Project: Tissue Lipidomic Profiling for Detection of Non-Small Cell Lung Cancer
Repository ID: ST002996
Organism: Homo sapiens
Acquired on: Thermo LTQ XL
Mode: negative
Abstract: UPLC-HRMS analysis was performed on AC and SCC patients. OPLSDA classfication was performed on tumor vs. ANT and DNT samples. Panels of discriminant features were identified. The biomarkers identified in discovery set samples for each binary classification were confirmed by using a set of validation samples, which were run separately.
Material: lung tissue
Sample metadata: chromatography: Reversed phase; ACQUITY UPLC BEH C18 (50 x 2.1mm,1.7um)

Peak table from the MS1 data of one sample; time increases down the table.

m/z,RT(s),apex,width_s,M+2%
842.4833,87,5.7e5,13,-
816.4683,87,4.9e5,12,-
128.0341,87,4.9e5,10,-
517.3906,87,4.9e5,9,-
439.3431,87,4.7e5,9,-
519.4065,87,4.2e5,12,-
445.2729,87,4.0e5,8,-
236.1052,87,3.8e5,12,-
782.4615,87,3.6e5,13,-
187.0372,87,3.2e5,15,-
351.2545,87,3.1e5,7,-
437.3280,87,3.1e5,10,-
443.3022,87,3.0e5,7,-
607.4754,87,3.0e5,5,-
636.3891,87,2.9e5,5,68
860.4939,87,2.8e5,13,-
453.3594,87,2.8e5,7,-
197.0661,87,2.7e5,14,-
235.0628,87,2.7e5,10,-
840.4675,87,2.4e5,12,-
511.4001,87,2.3e5,10,-
704.3380,87,2.2e5,6,-
409.2783,87,2.2e5,10,-
678.4001,87,2.1e5,9,-
485.3122,87,2.0e5,5,-
493.2989,87,1.9e5,8,-
811.4968,87,1.9e5,13,-
929.5045,87,1.9e5,10,-
117.0181,87,1.9e5,8,-
101.0231,87,1.8e5,10,-
421.2273,87,1.8e5,14,-
397.2271,87,1.7e5,10,-
266.0883,87,1.7e5,19,-
623.3796,87,1.6e5,9,-
825.4755,87,1.6e5,8,-
535.4009,87,1.6e5,8,-
947.5150,87,1.5e5,19,-
475.2560,87,1.5e5,12,-
684.3897,87,1.5e5,14,-
172.0509,87,1.3e5,15,-
